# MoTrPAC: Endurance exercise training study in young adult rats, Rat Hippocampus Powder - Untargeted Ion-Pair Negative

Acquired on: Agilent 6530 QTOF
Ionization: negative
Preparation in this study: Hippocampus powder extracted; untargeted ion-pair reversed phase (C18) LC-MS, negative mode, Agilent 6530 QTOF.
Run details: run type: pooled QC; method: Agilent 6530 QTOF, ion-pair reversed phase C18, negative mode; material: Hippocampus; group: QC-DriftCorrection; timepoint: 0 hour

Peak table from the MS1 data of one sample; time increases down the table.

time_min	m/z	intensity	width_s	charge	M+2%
9.68	207.015	3.7e3	9	-	-
9.68	718.041	2.8e3	6	-	-
9.68	561.072	1.7e3	6	-	-
9.68	801.080	1.2e3	6	-	-
9.68	939.108	1.0e3	6	-	-
9.70	907.023	4.6e3	5	1	-
9.70	962.067	4.0e3	5	1	-
9.70	463.999	2.5e3	5	-	-
9.70	1130.073	1.8e3	5	1	-
9.70	138.971	1.4e3	6	-	-
9.70	968.040	1.3e3	4	-	-
9.70	1152.053	1.1e3	4	1	-
9.72	504.077	3.4e3	6	-	-
9.72	868.001	3.3e3	5	1	-
9.72	929.007	2.5e3	6	1	-
9.72	672.020	2.2e3	7	-	-
9.72	146.966	2.0e3	8	-	-
9.72	160.044	1.8e3	5	-	-
9.72	828.978	1.5e3	4	-	-
9.72	526.995	1.5e3	4	-	-
9.72	889.984	1.5e3	6	-	-
9.72	716.109	1.2e3	5	-	-
9.72	424.977	1.2e3	6	-	-
9.72	1006.030	1.0e3	4	-	-
9.72	548.978	1.0e3	6	-	-
9.73	693.392	3.8e3	7	1	-
9.73	678.097	2.2e3	9	-	-
9.73	806.998	1.5e3	7	-	-
9.75	696.365	1.7e3	6	1	-
9.75	137.038	1.3e3	7	-	-
9.77	1185.092	2.3e3	4	1	28
9.77	59.015	2.0e3	10	-	-
9.77	659.935	1.8e3	5	-	-
9.77	1146.070	1.7e3	4	-	-
9.77	522.945	1.6e3	5	-	-
9.77	678.015	1.5e3	4	1	-
9.77	656.032	1.2e3	5	-	-
9.77	561.968	1.2e3	5	-	-
9.77	681.917	1.1e3	4	-	-
9.77	500.962	1.0e3	4	-	-
